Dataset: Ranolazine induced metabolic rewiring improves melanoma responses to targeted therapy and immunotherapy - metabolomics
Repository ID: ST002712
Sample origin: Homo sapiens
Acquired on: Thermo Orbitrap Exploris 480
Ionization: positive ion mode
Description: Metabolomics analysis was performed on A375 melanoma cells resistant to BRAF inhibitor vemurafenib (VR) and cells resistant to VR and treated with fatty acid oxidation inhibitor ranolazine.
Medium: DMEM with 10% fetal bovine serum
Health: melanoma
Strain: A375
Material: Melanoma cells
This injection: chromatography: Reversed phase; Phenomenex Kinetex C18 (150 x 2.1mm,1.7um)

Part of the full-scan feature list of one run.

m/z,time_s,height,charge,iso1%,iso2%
208.156,158,7.8e4,-,-,-
183.160,158,5.9e4,-,-,-
191.129,158,5.6e4,-,-,-
829.555,158,5.5e4,-,-,-
210.171,158,5.3e4,-,-,-
131.035,158,4.9e4,-,-,-
332.331,159,2.8e5,-,-,-
363.311,159,2.4e5,1,19,-
830.568,159,2.0e5,-,-,-
72.044,159,1.2e5,-,-,-
100.063,159,1.1e5,-,-,-
856.583,159,7.7e4,-,-,-
141.102,159,7.0e4,-,-,-
294.155,159,6.8e4,-,-,-
407.337,159,6.5e4,-,-,-
735.566,159,4.9e4,-,-,-
380.337,159,1.1e6,1,21,-
74.096,159,2.9e5,-,-,-
90.008,159,1.4e5,-,-,-
226.012,159,6.6e4,-,-,-
126.103,159,1.0e6,1,7,-
111.092,159,8.9e5,1,6,-
97.076,159,7.7e5,-,-,-
112.087,159,7.2e5,-,-,-
153.113,159,5.0e5,-,-,-
101.071,159,4.6e5,-,-,-
113.107,159,4.0e5,-,-,-
99.092,159,4.0e5,-,-,-
70.065,159,3.2e5,-,-,-
98.071,159,2.7e5,-,-,-
114.103,159,2.0e5,-,-,-
125.107,159,2.0e5,-,-,-
152.118,159,1.9e5,-,-,-
101.107,159,1.8e5,-,-,-
101.035,159,1.6e5,-,-,-
131.082,159,1.6e5,-,-,-
115.087,159,1.5e5,-,-,-
84.081,159,1.5e5,-,-,-
72.081,159,1.4e5,-,-,-
115.123,159,8.7e4,-,-,-
